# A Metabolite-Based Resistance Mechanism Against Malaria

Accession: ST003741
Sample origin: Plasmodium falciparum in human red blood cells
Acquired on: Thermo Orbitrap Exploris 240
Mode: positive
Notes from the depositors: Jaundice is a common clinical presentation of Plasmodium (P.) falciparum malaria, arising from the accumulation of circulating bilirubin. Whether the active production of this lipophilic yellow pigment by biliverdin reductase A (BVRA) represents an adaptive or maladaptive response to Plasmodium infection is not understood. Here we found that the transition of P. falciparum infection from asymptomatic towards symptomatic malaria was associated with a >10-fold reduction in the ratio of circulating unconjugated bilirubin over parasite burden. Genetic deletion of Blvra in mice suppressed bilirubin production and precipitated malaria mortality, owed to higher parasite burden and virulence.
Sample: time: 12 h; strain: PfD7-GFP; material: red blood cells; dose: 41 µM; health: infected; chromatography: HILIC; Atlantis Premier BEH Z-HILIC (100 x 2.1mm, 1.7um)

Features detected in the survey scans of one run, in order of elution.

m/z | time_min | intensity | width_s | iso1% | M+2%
585.3177 | 7.07 | 6.1e4 | 17 | 34 | -
184.9853 | 7.09 | 3.9e5 | 14 | - | -
171.1489 | 7.09 | 2.6e5 | 69 | - | -
175.1438 | 7.10 | 4.6e5 | 10 | 8 | -
75.0996 | 7.10 | 2.1e5 | 48 | - | -
208.0636 | 7.10 | 8.7e4 | 8 | - | -
200.1279 | 7.12 | 2.1e5 | 14 | 10 | -
237.0867 | 7.12 | 1.6e5 | 12 | 16 | -
116.0776 | 7.12 | 7.4e4 | 6 | - | -
120.0838 | 7.13 | 3.3e5 | 9 | - | -
158.0922 | 7.13 | 2.6e5 | 7 | 8 | -
731.2388 | 7.13 | 2.4e5 | 9 | 45 | 11
403.1141 | 7.13 | 1.3e5 | 6 | - | -
146.0810 | 7.13 | 8.7e4 | 15 | - | -
288.1914 | 7.13 | 8.2e4 | 6 | - | -
260.9928 | 7.13 | 7.4e4 | 7 | - | -
176.0082 | 7.13 | 7.3e4 | 8 | - | -
408.1309 | 7.13 | 6.4e4 | 6 | - | -
123.0914 | 7.13 | 5.7e4 | 7 | - | -
225.1264 | 7.13 | 5.6e4 | 79 | - | -
74.0784 | 7.15 | 4.9e5 | 7 | - | -
64.0157 | 7.15 | 2.1e5 | 41 | - | -
117.0674 | 7.15 | 2.0e5 | 9 | - | -
160.0342 | 7.15 | 1.6e5 | 7 | - | -
294.1544 | 7.15 | 1.2e5 | 24 | - | -
283.1320 | 7.15 | 9.6e4 | 7 | - | -
287.0532 | 7.15 | 8.9e4 | 7 | - | -
425.0961 | 7.15 | 8.5e4 | 7 | - | -
218.9933 | 7.15 | 7.9e4 | 8 | - | -
261.1304 | 7.15 | 6.7e4 | 32 | - | -
309.0352 | 7.15 | 6.3e4 | 5 | - | -
138.0523 | 7.15 | 5.8e4 | 7 | - | -
170.9696 | 7.17 | 2.2e5 | 7 | - | -
601.3182 | 7.17 | 1.4e5 | 6 | 28 | -
186.9435 | 7.17 | 1.1e5 | 8 | - | -
217.9955 | 7.17 | 6.5e4 | 10 | - | -
278.1165 | 7.18 | 9.4e4 | 11 | - | -
116.0747 | 7.18 | 8.5e4 | 8 | - | -
203.2227 | 7.20 | 2.5e5 | 17 | 14 | -
186.9807 | 7.20 | 1.7e5 | 99 | - | -
284.2064 | 7.24 | 9.4e4 | 32 | - | -
375.3212 | 7.24 | 7.2e4 | 17 | - | -
388.3164 | 7.24 | 5.7e4 | 18 | 35 | -
83.0602 | 7.26 | 1.9e5 | 14 | - | -
241.1479 | 7.26 | 1.1e5 | 13 | - | -
194.1173 | 7.27 | 5.4e5 | 25 | - | -
241.1644 | 7.27 | 8.4e4 | 8 | - | -
113.1071 | 7.29 | 3.3e5 | 69 | - | -
115.1228 | 7.29 | 2.8e5 | 22 | - | -
190.1435 | 7.29 | 7.1e4 | 6 | - | -
217.1043 | 7.30 | 1.0e5 | 21 | 9 | -
86.9084 | 7.33 | 1.4e5 | 3 | - | -
184.0941 | 7.35 | 1.8e5 | 8 | 8 | -
163.1094 | 7.35 | 7.9e4 | 7 | - | -
116.1068 | 7.35 | 6.3e4 | 22 | - | -
236.1491 | 7.36 | 5.9e4 | 8 | - | -
83.0602 | 7.38 | 1.9e5 | 20 | - | -
162.1158 | 7.38 | 1.2e5 | 8 | - | -
157.1333 | 7.38 | 6.8e4 | 22 | - | -
69.0446 | 7.38 | 6.6e4 | 84 | - | -
194.1172 | 7.40 | 5.1e5 | 7 | - | -
219.0972 | 7.40 | 4.1e5 | 4 | - | -
184.9852 | 7.40 | 3.9e5 | 22 | - | -
113.1071 | 7.40 | 3.6e5 | 13 | - | -
115.1228 | 7.40 | 3.0e5 | 6 | - | -
139.1228 | 7.40 | 2.8e5 | 74 | - | -
79.0210 | 7.40 | 2.4e5 | 12 | - | -
100.1119 | 7.40 | 1.5e5 | 16 | - | -
114.0911 | 7.40 | 1.1e5 | 22 | - | -
167.1540 | 7.40 | 1.1e5 | 140 | - | -
241.0793 | 7.40 | 6.8e4 | 4 | - | -
215.1387 | 7.41 | 3.9e5 | 6 | 8 | -
64.0156 | 7.41 | 2.3e5 | 6 | - | -
240.1802 | 7.41 | 1.1e5 | 18 | - | -
144.1381 | 7.41 | 6.4e4 | 27 | - | -
173.0782 | 7.41 | 6.1e4 | 17 | - | -
156.1493 | 7.41 | 5.9e4 | 19 | - | -
130.1588 | 7.43 | 4.1e5 | 31 | - | -
210.1962 | 7.43 | 7.7e4 | 29 | - | -
241.1642 | 7.43 | 5.7e4 | 9 | - | -
90.0547 | 7.44 | 1.7e5 | 21 | - | -
182.1649 | 7.44 | 1.1e5 | 26 | 15 | -
143.1541 | 7.44 | 9.1e4 | 36 | - | -
415.2181 | 7.44 | 6.9e4 | 6 | - | -
131.1177 | 7.46 | 1.1e5 | 24 | - | -
117.1384 | 7.46 | 7.0e4 | 23 | - | -
115.1227 | 7.47 | 3.0e5 | 6 | 11 | -
305.1477 | 7.47 | 1.8e5 | 3 | - | -
184.1805 | 7.47 | 1.7e5 | 25 | - | -
122.9237 | 7.47 | 1.1e5 | 4 | - | -
230.1514 | 7.49 | 2.2e5 | 5 | - | -
189.0520 | 7.49 | 1.3e5 | 8 | - | -
102.0911 | 7.49 | 1.2e5 | 4 | - | -
251.1363 | 7.49 | 8.1e4 | 4 | - | -
246.0161 | 7.49 | 7.8e4 | 4 | - | -
264.8440 | 7.49 | 7.6e4 | 4 | - | -
112.8954 | 7.49 | 7.0e4 | 4 | - | -
146.1649 | 7.50 | 4.6e5 | 6 | 7 | -
103.0387 | 7.50 | 4.1e5 | 4 | - | -
202.0661 | 7.50 | 3.0e5 | 5 | - | -
140.9946 | 7.50 | 9.8e4 | 4 | - | -
351.0713 | 7.50 | 7.5e4 | 4 | - | -
85.0282 | 7.50 | 7.0e4 | 4 | - | -
315.1563 | 7.50 | 6.9e4 | 8 | - | -
74.0975 | 7.50 | 6.6e4 | 11 | - | -
371.2551 | 7.50 | 6.0e4 | 12 | - | -
233.0782 | 7.52 | 4.6e5 | 8 | 9 | 8
118.0860 | 7.52 | 4.5e5 | 6 | - | -
165.0542 | 7.52 | 2.3e5 | 5 | 13 | -
202.1434 | 7.52 | 2.2e5 | 6 | - | -
190.1434 | 7.52 | 1.8e5 | 6 | - | -
368.2191 | 7.52 | 1.6e5 | 10 | 22 | -
241.1462 | 7.52 | 1.2e5 | 14 | - | -
241.1607 | 7.52 | 1.1e5 | 7 | - | -
289.1406 | 7.52 | 8.9e4 | 11 | - | -
188.1009 | 7.54 | 5.6e5 | 7 | 5 | 4
277.1043 | 7.54 | 5.2e5 | 11 | 11 | 7
176.1278 | 7.54 | 1.8e5 | 4 | - | -
321.1304 | 7.54 | 1.6e5 | 15 | 15 | -
241.1623 | 7.54 | 1.1e5 | 33 | - | -
365.1565 | 7.54 | 7.1e4 | 31 | - | -
401.2657 | 7.54 | 6.3e4 | 14 | - | -
593.8372 | 7.54 | 5.9e4 | 13 | - | -
347.1824 | 7.55 | 6.9e4 | 15 | - | -
171.0744 | 7.55 | 6.6e4 | 6 | - | -
136.0754 | 7.55 | 5.9e4 | 8 | - | -
264.0126 | 7.57 | 1.5e5 | 12 | - | -
341.9537 | 7.57 | 1.2e5 | 13 | - | -
259.9907 | 7.57 | 9.6e4 | 12 | - | -
459.3075 | 7.57 | 7.1e4 | 16 | 38 | -
445.2918 | 7.58 | 5.7e4 | 11 | - | -
222.9402 | 7.60 | 3.9e5 | 5 | - | -
260.8961 | 7.60 | 2.4e5 | 5 | - | -
123.9275 | 7.60 | 1.9e5 | 5 | - | -
428.8184 | 7.60 | 1.0e5 | 6 | - | -
512.7796 | 7.60 | 6.5e4 | 5 | - | -
224.9383 | 7.60 | 5.9e4 | 4 | - | -
415.2814 | 7.60 | 5.9e4 | 30 | - | -
530.2810 | 7.61 | 4.2e5 | 6 | 23 | 4
568.2368 | 7.61 | 1.8e5 | 7 | 27 | -
344.8572 | 7.61 | 1.7e5 | 5 | - | -
60.3037 | 7.61 | 1.3e5 | 5 | - | -
118.0860 | 7.63 | 2.1e5 | 11 | - | -
206.8788 | 7.63 | 1.2e5 | 6 | - | -
355.8137 | 7.63 | 8.6e4 | 26 | - | -
606.1926 | 7.63 | 7.7e4 | 6 | - | -
114.8926 | 7.63 | 6.4e4 | 18 | - | -
489.3178 | 7.63 | 6.3e4 | 24 | 25 | -
300.0839 | 7.64 | 2.8e5 | 4 | - | -
338.0397 | 7.64 | 1.4e5 | 4 | - | -
509.8759 | 7.64 | 8.3e4 | 13 | - | -
292.8336 | 7.64 | 8.1e4 | 6 | - | -
258.9957 | 7.64 | 6.7e4 | 12 | - | -
534.6991 | 7.64 | 5.7e4 | 15 | - | -
79.0210 | 7.66 | 2.0e5 | 14 | - | -
425.9149 | 7.66 | 1.4e5 | 12 | - | -
230.0786 | 7.67 | 3.6e5 | 6 | - | -
442.7953 | 7.67 | 2.0e5 | 26 | - | -
104.0703 | 7.67 | 1.9e5 | 3 | - | -
444.7933 | 7.67 | 7.6e4 | 21 | - | -
122.9217 | 7.69 | 3.3e5 | 10 | - | -
280.8180 | 7.69 | 2.2e5 | 15 | - | -
182.0575 | 7.69 | 1.5e5 | 5 | - | -
144.1017 | 7.69 | 1.1e5 | 5 | - | -
296.8410 | 7.69 | 9.0e4 | 9 | - | -
270.8548 | 7.69 | 7.9e4 | 33 | - | -
290.8575 | 7.70 | 3.3e5 | 10 | - | -
290.8383 | 7.70 | 2.9e5 | 11 | - | -
87.0439 | 7.70 | 2.8e5 | 5 | - | -
261.1442 | 7.70 | 2.7e5 | 5 | - | -
86.0598 | 7.70 | 2.3e5 | 4 | - | -
126.9205 | 7.70 | 2.1e5 | 11 | - | -
290.8607 | 7.70 | 1.4e5 | 9 | - | -
299.1001 | 7.70 | 1.4e5 | 4 | - | -
206.8919 | 7.70 | 1.4e5 | 13 | - | -
337.0558 | 7.70 | 1.2e5 | 5 | - | -
282.8155 | 7.70 | 1.2e5 | 16 | - | -
292.8362 | 7.70 | 8.1e4 | 5 | - | -
290.8299 | 7.70 | 7.8e4 | 11 | - | -
232.8103 | 7.70 | 6.6e4 | 6 | - | -
378.8041 | 7.72 | 3.8e5 | 10 | - | -
358.8341 | 7.72 | 1.9e5 | 26 | - | -
214.0837 | 7.72 | 1.7e5 | 5 | - | -
838.5930 | 7.72 | 1.6e5 | 7 | 41 | -
166.9505 | 7.72 | 1.5e5 | 13 | - | -
276.8709 | 7.72 | 1.2e5 | 21 | - | -
448.7403 | 7.72 | 9.5e4 | 13 | - | -
354.8158 | 7.72 | 9.5e4 | 24 | - | -
375.0116 | 7.72 | 8.6e4 | 4 | - | -
694.6789 | 7.72 | 8.1e4 | 17 | - | -
532.7015 | 7.72 | 7.3e4 | 17 | - | -
450.7380 | 7.72 | 6.1e4 | 12 | - | -
700.1366 | 7.72 | 5.6e4 | 28 | - | -
878.5750 | 7.73 | 5.3e5 | 8 | 35 | 88
274.8729 | 7.73 | 4.6e5 | 29 | - | -
714.6489 | 7.73 | 4.4e5 | 8 | 8 | 23
60.3037 | 7.73 | 3.8e5 | 8 | - | -
798.6101 | 7.73 | 2.6e5 | 10 | 16 | 27
526.7564 | 7.73 | 1.7e5 | 25 | 12 | 41
60.5258 | 7.73 | 1.6e5 | 7 | - | -
837.5935 | 7.73 | 1.4e5 | 11 | - | -
882.5718 | 7.73 | 1.4e5 | 10 | - | -
881.5738 | 7.73 | 1.3e5 | 8 | - | -
69.6328 | 7.73 | 1.3e5 | 7 | - | -
292.8343 | 7.73 | 1.2e5 | 9 | - | -
610.7175 | 7.73 | 1.1e5 | 18 | - | -
72.7122 | 7.73 | 1.1e5 | 11 | - | -
397.8131 | 7.73 | 8.4e4 | 27 | - | -
271.8526 | 7.73 | 6.8e4 | 29 | - | -
78.9619 | 7.73 | 6.3e4 | 6 | - | -
293.0628 | 7.73 | 5.7e4 | 4 | - | -
210.8818 | 7.75 | 3.9e5 | 11 | - | -
112.8955 | 7.75 | 2.4e5 | 18 | - | -
190.9116 | 7.75 | 1.2e5 | 29 | - | -
836.5944 | 7.75 | 1.2e5 | 8 | - | -
753.6318 | 7.75 | 8.6e4 | 9 | - | -
360.8322 | 7.75 | 6.1e4 | 25 | - | -
364.7793 | 7.75 | 6.0e4 | 9 | - | -
752.6330 | 7.75 | 5.8e4 | 6 | - | -
206.8800 | 7.76 | 1.1e5 | 8 | - | -
90.0547 | 7.78 | 1.5e5 | 4 | - | -
503.3335 | 7.78 | 6.3e4 | 24 | - | -
481.7744 | 7.78 | 6.0e4 | 18 | - | -
118.0860 | 7.83 | 4.0e5 | 4 | - | -
229.1543 | 7.83 | 3.7e5 | 4 | - | -
144.1016 | 7.84 | 3.0e5 | 3 | - | -
357.2396 | 7.84 | 6.4e4 | 29 | - | -
233.0782 | 7.86 | 4.3e5 | 21 | - | -
156.0419 | 7.86 | 1.3e5 | 16 | - | -
231.0990 | 7.86 | 5.8e4 | 26 | - | -
200.0680 | 7.87 | 2.8e5 | 7 | 10 | 8
114.0660 | 7.87 | 2.7e5 | 73 | - | -
266.1513 | 7.87 | 8.5e4 | 30 | 17 | -
144.1381 | 7.89 | 6.3e4 | 31 | - | -
294.0370 | 7.89 | 6.3e4 | 17 | - | -
256.0812 | 7.90 | 2.4e5 | 8 | 13 | -
182.0574 | 7.90 | 2.1e5 | 8 | 8 | 9
202.1434 | 7.90 | 8.5e4 | 11 | - | -
189.0521 | 7.92 | 1.7e5 | 30 | - | -
210.1961 | 7.92 | 7.2e4 | 32 | - | -
315.1564 | 7.92 | 7.1e4 | 28 | - | -
198.0636 | 7.95 | 6.5e4 | 27 | - | -
129.1384 | 7.95 | 5.6e4 | 28 | - | -
616.1755 | 7.98 | 2.2e5 | 31 | - | -
264.8441 | 7.98 | 6.8e4 | 20 | - | -
210.0888 | 8.00 | 7.7e4 | 29 | - | -
79.0210 | 8.01 | 1.9e5 | 65 | - | -
368.2192 | 8.03 | 2.2e5 | 30 | - | -
230.0786 | 8.03 | 1.6e5 | 7 | 13 | -
104.1068 | 8.03 | 5.6e4 | 32 | - | -
306.1510 | 8.04 | 1.1e5 | 22 | - | -
258.8990 | 8.04 | 7.9e4 | 22 | - | -
118.0860 | 8.06 | 5.7e5 | 14 | 6 | -
148.0425 | 8.06 | 9.7e4 | 7 | - | -
307.1432 | 8.07 | 3.3e5 | 23 | 12 | 15
438.3782 | 8.07 | 5.7e4 | 30 | - | -
114.0911 | 8.09 | 1.3e5 | 31 | - | -
617.1788 | 8.09 | 8.9e4 | 31 | 21 | -
231.1700 | 8.09 | 8.5e4 | 14 | 14 | -
344.2273 | 8.10 | 5.8e4 | 31 | - | -
118.0860 | 8.12 | 5.6e5 | 4 | 7 | -
117.1384 | 8.12 | 9.1e4 | 30 | - | -
494.8106 | 8.12 | 6.3e4 | 31 | - | -
160.1806 | 8.14 | 5.7e4 | 30 | - | -
260.1060 | 8.17 | 9.7e4 | 11 | 21 | -
187.1074 | 8.18 | 1.4e5 | 10 | 12 | -
112.0948 | 8.21 | 9.7e4 | 32 | - | -
225.1264 | 8.21 | 6.6e4 | 30 | - | -
116.1068 | 8.23 | 7.4e4 | 31 | - | -
144.9566 | 8.23 | 6.9e4 | 31 | - | -
167.0125 | 8.23 | 6.1e4 | 30 | - | -
190.9791 | 8.23 | 5.8e4 | 30 | - | -
185.9831 | 8.24 | 4.4e5 | 29 | 6 | -
100.1118 | 8.24 | 1.5e5 | 31 | - | -
256.1751 | 8.24 | 1.1e5 | 30 | - | -
74.0977 | 8.24 | 6.6e4 | 10 | - | -
130.1588 | 8.26 | 4.5e5 | 31 | 10 | -
115.1227 | 8.26 | 3.8e5 | 28 | - | -
177.1311 | 8.26 | 3.5e5 | 9 | 5 | -
69.0446 | 8.26 | 8.1e4 | 32 | - | -
103.1227 | 8.26 | 6.8e4 | 29 | - | -
166.0858 | 8.26 | 6.4e4 | 18 | - | -
251.1849 | 8.26 | 5.7e4 | 31 | - | -
184.9852 | 8.27 | 3.9e5 | 29 | 8 | 39
72.0806 | 8.27 | 2.9e5 | 32 | - | -
97.0758 | 8.27 | 8.7e4 | 31 | - | -
240.1802 | 8.27 | 7.3e4 | 20 | - | -
156.1493 | 8.27 | 6.8e4 | 29 | - | -
287.0804 | 8.27 | 6.5e4 | 31 | - | -
310.1392 | 8.27 | 6.3e4 | 7 | - | -
113.1071 | 8.29 | 4.1e5 | 34 | 8 | -
239.1486 | 8.29 | 2.8e5 | 30 | - | -
139.1227 | 8.29 | 2.6e5 | 42 | - | -
195.1226 | 8.29 | 2.5e5 | 30 | - | -
184.1805 | 8.29 | 2.1e5 | 31 | - | -
182.1648 | 8.29 | 1.7e5 | 31 | - | -
143.1540 | 8.29 | 1.1e5 | 31 | - | -
300.2012 | 8.29 | 1.0e5 | 30 | - | -
157.1333 | 8.29 | 9.4e4 | 31 | - | -
284.2063 | 8.29 | 7.6e4 | 21 | - | -
129.1020 | 8.29 | 5.7e4 | 19 | - | -
261.1441 | 8.30 | 2.5e5 | 12 | 14 | -
217.1043 | 8.30 | 1.7e5 | 10 | - | -
375.3211 | 8.30 | 1.4e5 | 4 | - | -
112.8955 | 8.30 | 1.3e5 | 4 | - | -
90.0911 | 8.30 | 1.3e5 | 39 | - | -
261.1305 | 8.30 | 9.3e4 | 5 | - | -
228.1954 | 8.30 | 8.9e4 | 27 | 17 | -
393.3384 | 8.30 | 8.8e4 | 4 | - | -
172.1329 | 8.30 | 8.4e4 | 32 | - | -
96.9215 | 8.30 | 8.0e4 | 4 | - | -
273.1382 | 8.30 | 7.8e4 | 5 | - | -
170.1173 | 8.30 | 6.8e4 | 31 | - | -
188.1277 | 8.30 | 6.2e4 | 32 | - | -
168.0686 | 8.30 | 5.7e4 | 34 | - | -
160.0965 | 8.32 | 1.1e5 | 25 | - | -
262.1281 | 8.32 | 8.6e4 | 10 | - | -
733.9949 | 8.32 | 7.8e4 | 6 | - | -
735.9919 | 8.32 | 7.0e4 | 6 | - | -
731.9978 | 8.32 | 6.5e4 | 6 | - | -
707.0743 | 8.35 | 1.4e5 | 6 | 5 | -
336.0526 | 8.35 | 1.0e5 | 6 | - | -
717.0595 | 8.37 | 5.7e5 | 6 | 5 | 42
285.0465 | 8.37 | 2.8e5 | 6 | - | -
338.0496 | 8.37 | 2.0e5 | 6 | - | -
287.0435 | 8.37 | 1.8e5 | 6 | - | -
283.0494 | 8.37 | 1.7e5 | 6 | - | -
179.0402 | 8.37 | 1.5e5 | 6 | - | -
177.0431 | 8.37 | 1.5e5 | 6 | - | -
340.0466 | 8.37 | 1.5e5 | 6 | - | -
552.0591 | 8.37 | 7.9e4 | 6 | - | -
721.0536 | 8.37 | 7.5e4 | 6 | - | -
553.0576 | 8.37 | 7.3e4 | 6 | - | -
554.0561 | 8.37 | 6.6e4 | 6 | - | -
342.0437 | 8.37 | 6.0e4 | 6 | - | -
64.0156 | 8.40 | 4.3e5 | 3 | - | -
80.9475 | 8.40 | 1.8e5 | 4 | - | -
228.0975 | 8.40 | 6.3e4 | 8 | - | -
82.9447 | 8.41 | 2.9e5 | 4 | - | -
718.0208 | 8.41 | 1.9e5 | 4 | - | -
716.0238 | 8.41 | 1.5e5 | 4 | - | -
720.0179 | 8.41 | 1.4e5 | 4 | - | -
290.0019 | 8.41 | 8.9e4 | 3 | - | -
722.0148 | 8.41 | 7.9e4 | 3 | - | -
714.0270 | 8.41 | 7.9e4 | 3 | - | -
343.0049 | 8.41 | 5.6e4 | 3 | - | -
90.9762 | 8.43 | 4.2e5 | 4 | - | -
96.9215 | 8.43 | 8.7e4 | 9 | - | -
256.8203 | 8.44 | 3.7e5 | 5 | - | -
254.8233 | 8.44 | 2.5e5 | 5 | - | -
372.7373 | 8.44 | 2.1e5 | 4 | - | -
376.7314 | 8.44 | 7.7e4 | 6 | - | -
86.0598 | 8.44 | 5.6e4 | 13 | - | -
430.6958 | 8.46 | 5.2e5 | 3 | - | -
138.9062 | 8.46 | 5.0e5 | 4 | - | -
322.8106 | 8.46 | 4.8e5 | 4 | - | -
432.6929 | 8.46 | 4.6e5 | 4 | - | -
65.0190 | 8.46 | 3.7e5 | 4 | - | -
326.8046 | 8.46 | 3.3e5 | 5 | - | -
382.7661 | 8.46 | 3.1e5 | 3 | - | -
490.6514 | 8.46 | 2.9e5 | 3 | - | -
200.8589 | 8.46 | 2.9e5 | 4 | - | -
140.9033 | 8.46 | 2.8e5 | 5 | - | -
434.6898 | 8.46 | 2.8e5 | 3 | - | -
488.6543 | 8.46 | 2.3e5 | 3 | - | -
384.7632 | 8.46 | 2.1e5 | 4 | - | -
374.7344 | 8.46 | 2.1e5 | 3 | - | -
380.7691 | 8.46 | 2.1e5 | 3 | - | -
428.6989 | 8.46 | 2.0e5 | 3 | - | -
258.8173 | 8.46 | 1.8e5 | 5 | - | -
318.7729 | 8.46 | 1.8e5 | 3 | - | -
492.6485 | 8.46 | 1.5e5 | 3 | - | -
370.7402 | 8.46 | 1.1e5 | 4 | - | -
142.9003 | 8.46 | 6.1e4 | 4 | - | -
392.7949 | 8.47 | 4.7e5 | 4 | - | -
460.7822 | 8.47 | 4.7e5 | 4 | - | -
390.7979 | 8.47 | 4.0e5 | 4 | - | -
458.7852 | 8.47 | 3.7e5 | 4 | - | -
173.0781 | 8.47 | 3.4e5 | 9 | - | -
528.7693 | 8.47 | 3.3e5 | 4 | - | -
450.7534 | 8.47 | 3.2e5 | 4 | - | -
394.7919 | 8.47 | 2.8e5 | 4 | - | -
404.8208 | 8.47 | 2.6e5 | 4 | - | -
596.7567 | 8.47 | 2.4e5 | 4 | - | -
266.8491 | 8.47 | 2.4e5 | 4 | - | -
264.8520 | 8.47 | 2.2e5 | 4 | - | -
336.8335 | 8.47 | 2.2e5 | 4 | - | -
194.1148 | 8.47 | 2.2e5 | 14 | - | -
210.8876 | 8.47 | 1.7e5 | 5 | - | -
121.9742 | 8.47 | 1.6e5 | 5 | - | -
278.8750 | 8.47 | 1.3e5 | 5 | - | -
129.1384 | 8.47 | 8.9e4 | 6 | - | -
443.3335 | 8.47 | 8.1e4 | 12 | - | -
399.3073 | 8.47 | 7.4e4 | 13 | - | -
385.2919 | 8.47 | 6.8e4 | 12 | - | -
389.2504 | 8.47 | 6.6e4 | 16 | - | -
231.1199 | 8.47 | 6.1e4 | 3 | - | -
123.9712 | 8.47 | 6.1e4 | 4 | - | -
536.8012 | 8.49 | 5.0e5 | 4 | - | -
538.7982 | 8.49 | 4.5e5 | 4 | - | -
